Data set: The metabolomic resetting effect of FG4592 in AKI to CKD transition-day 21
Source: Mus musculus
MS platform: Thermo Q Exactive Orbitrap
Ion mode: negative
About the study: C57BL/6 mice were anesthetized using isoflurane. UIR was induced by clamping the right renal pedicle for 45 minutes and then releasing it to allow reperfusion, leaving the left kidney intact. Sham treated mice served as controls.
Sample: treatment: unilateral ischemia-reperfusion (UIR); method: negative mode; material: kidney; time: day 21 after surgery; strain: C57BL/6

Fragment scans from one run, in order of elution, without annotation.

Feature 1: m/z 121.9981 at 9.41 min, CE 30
strong (>30%): 94.028
medium (5-30%): 95.012 61.987
weak (<5%): 65.997 66.033 121.998 94.979 95.024

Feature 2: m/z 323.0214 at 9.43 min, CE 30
strong (>30%): 154.946
medium (5-30%): 82.997 116.989 287.158 96.873

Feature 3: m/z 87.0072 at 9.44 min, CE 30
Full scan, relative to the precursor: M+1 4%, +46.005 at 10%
strong (>30%): 87.007
medium (5-30%): 59.012
weak (<5%): 59.983 58.043 59.917

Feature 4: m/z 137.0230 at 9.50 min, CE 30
strong (>30%): 93.033 137.023 109.003
medium (5-30%): 93.044 94.028
weak (<5%): 65.997 92.049 94.036 99.924 108.044

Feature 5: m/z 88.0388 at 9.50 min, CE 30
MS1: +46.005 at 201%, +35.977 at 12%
strong (>30%): 88.039
medium (5-30%): 71.012 59.012

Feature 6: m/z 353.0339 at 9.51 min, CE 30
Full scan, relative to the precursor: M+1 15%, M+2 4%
strong (>30%): 273.077
medium (5-30%): 274.081 61.987
weak (<5%): 353.034

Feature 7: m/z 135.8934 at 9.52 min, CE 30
strong (>30%): 92.024 135.893 93.033
medium (5-30%): 109.003 92.049 99.924 93.027 108.044
weak (<5%): 80.963 65.013

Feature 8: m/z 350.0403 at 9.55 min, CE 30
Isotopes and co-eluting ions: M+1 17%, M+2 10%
strong (>30%): 61.987
weak (<5%): 191.068

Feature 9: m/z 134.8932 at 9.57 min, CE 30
strong (>30%): 134.893
medium (5-30%): 92.024
weak (<5%): 99.924 107.035

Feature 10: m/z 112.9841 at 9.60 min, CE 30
strong (>30%): 68.994
medium (5-30%): 85.028 112.984 69.033
weak (<5%): 85.003 57.033

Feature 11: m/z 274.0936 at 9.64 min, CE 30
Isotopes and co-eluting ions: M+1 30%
strong (>30%): 89.023 274.093 116.927
medium (5-30%): 177.902 117.927
weak (<5%): 71.012 196.002

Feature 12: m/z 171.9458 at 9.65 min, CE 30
strong (>30%): 154.946 115.919 171.946 130.086 99.924
medium (5-30%): 74.023 127.075 111.080 127.111 93.033 128.070
weak (<5%): 85.028 128.106 127.039 110.096 83.048 67.065 69.894

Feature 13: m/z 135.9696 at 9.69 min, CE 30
strong (>30%): 135.970 92.024 93.033
medium (5-30%): 109.003 93.044 80.964 92.049 108.045 99.924 65.013
weak (<5%): 65.997 105.959 94.028

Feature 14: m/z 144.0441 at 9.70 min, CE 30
strong (>30%): 99.924 144.044
medium (5-30%): 100.924 115.919 101.923 74.023 101.059 100.076 83.048
weak (<5%): 57.033 102.054 99.043 73.028 71.012 101.928 59.012 127.038 88.039

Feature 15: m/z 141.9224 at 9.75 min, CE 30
strong (>30%): 99.924
medium (5-30%): 141.923 100.924 109.932

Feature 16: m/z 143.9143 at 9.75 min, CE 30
strong (>30%): 99.924
medium (5-30%): 100.924 143.914 101.923 115.919 100.075 101.059
weak (<5%): 74.023 102.054 83.048 85.028 71.012

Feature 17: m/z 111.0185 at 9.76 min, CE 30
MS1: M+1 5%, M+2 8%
strong (>30%): 111.019
weak (<5%): 66.033

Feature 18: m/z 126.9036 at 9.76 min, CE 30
strong (>30%): 126.904
medium (5-30%): 83.049 82.028 98.023
weak (<5%): 84.044 85.028 81.033 53.002 56.979 72.007 122.856 83.012 54.050

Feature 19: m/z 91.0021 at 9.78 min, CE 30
strong (>30%): 65.013 64.929 63.965

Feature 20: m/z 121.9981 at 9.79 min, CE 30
strong (>30%): 94.028
medium (5-30%): 95.012 94.979 61.987 65.997 66.033 121.999
weak (<5%): 95.032 67.029 95.024

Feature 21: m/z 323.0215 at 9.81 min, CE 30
strong (>30%): 154.947
medium (5-30%): 287.045 172.956 169.998 229.097 63.986

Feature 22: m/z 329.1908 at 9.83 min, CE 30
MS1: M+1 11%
strong (>30%): 61.987
medium (5-30%): 211.133 314.758 59.012 70.040 237.244

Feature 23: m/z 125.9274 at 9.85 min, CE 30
strong (>30%): 125.927
medium (5-30%): 98.023 53.002 81.033 55.028 56.979
weak (<5%): 97.028 82.028 57.974 63.065 88.019 58.008 59.979 53.973

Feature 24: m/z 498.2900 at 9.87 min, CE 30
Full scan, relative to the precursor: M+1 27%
strong (>30%): 498.291
weak (<5%): 61.987 344.871 77.963 326.678 86.016 101.857 55.971

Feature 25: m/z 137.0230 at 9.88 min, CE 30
strong (>30%): 93.033 137.023 109.003
medium (5-30%): 93.044 94.028
weak (<5%): 65.997 92.049 123.031

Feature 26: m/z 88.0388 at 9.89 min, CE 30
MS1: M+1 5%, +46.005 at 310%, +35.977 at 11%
strong (>30%): 88.039
medium (5-30%): 59.012 71.012
weak (<5%): 72.991 84.959

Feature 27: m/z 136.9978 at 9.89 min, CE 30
strong (>30%): 93.033 109.003
medium (5-30%): 93.044 94.028 65.997
weak (<5%): 92.049 99.924

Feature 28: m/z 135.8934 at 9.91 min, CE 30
strong (>30%): 92.024 135.893 93.033
medium (5-30%): 109.003 92.049 108.044 93.027 99.924 80.963
weak (<5%): 65.013

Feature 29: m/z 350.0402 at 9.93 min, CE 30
strong (>30%): 61.987
weak (<5%): 191.068

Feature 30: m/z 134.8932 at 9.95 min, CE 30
strong (>30%): 134.893 92.024
weak (<5%): 107.035 99.924 93.027

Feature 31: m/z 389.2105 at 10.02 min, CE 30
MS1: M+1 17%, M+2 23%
strong (>30%): 353.233 309.208
medium (5-30%): 61.987 116.927 291.198 161.135 202.040 188.017 373.672

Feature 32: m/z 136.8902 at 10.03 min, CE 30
strong (>30%): 136.890 93.033
medium (5-30%): 109.003 93.044
weak (<5%): 94.028 65.997 92.049 108.044 80.963

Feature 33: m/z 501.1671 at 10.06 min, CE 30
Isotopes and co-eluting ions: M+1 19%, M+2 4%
strong (>30%): 61.987

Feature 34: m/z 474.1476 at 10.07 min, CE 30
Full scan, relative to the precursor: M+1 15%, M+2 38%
strong (>30%): 189.069 408.161
medium (5-30%): 215.082 141.065 218.081 186.055 203.083 409.167
weak (<5%): 61.986 124.026 171.093

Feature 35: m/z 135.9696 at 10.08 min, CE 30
strong (>30%): 135.970 93.033 92.024
medium (5-30%): 109.003 92.049 80.964 108.044 99.924 65.997 65.013
weak (<5%): 105.959 94.028

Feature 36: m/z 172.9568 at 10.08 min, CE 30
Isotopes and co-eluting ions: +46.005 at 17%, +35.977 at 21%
strong (>30%): 154.946
medium (5-30%): 172.957 111.080 115.919 155.946 127.112 93.033
weak (<5%): 130.086 74.023 99.924 111.043 59.012

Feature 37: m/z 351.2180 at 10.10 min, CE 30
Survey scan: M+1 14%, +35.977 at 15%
strong (>30%): 61.987 271.207
medium (5-30%): 191.068 189.128 315.197
weak (<5%): 333.208 235.134 175.112 272.210 113.095

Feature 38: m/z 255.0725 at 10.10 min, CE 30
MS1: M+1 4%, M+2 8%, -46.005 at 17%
strong (>30%): 209.067 94.979 85.027 211.169 67.969

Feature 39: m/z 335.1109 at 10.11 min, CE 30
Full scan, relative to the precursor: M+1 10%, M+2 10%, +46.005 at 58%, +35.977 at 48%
strong (>30%): 154.946 196.043 156.943 58.028 155.946 163.087
medium (5-30%): 211.091 158.027 156.047 289.042 291.991 172.957 213.070 259.095 261.075 303.085 255.081 174.954 148.039 227.086
weak (<5%): 207.078 110.121 288.047 265.051 141.184 181.060

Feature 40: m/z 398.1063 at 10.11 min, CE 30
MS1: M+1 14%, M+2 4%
strong (>30%): 61.987
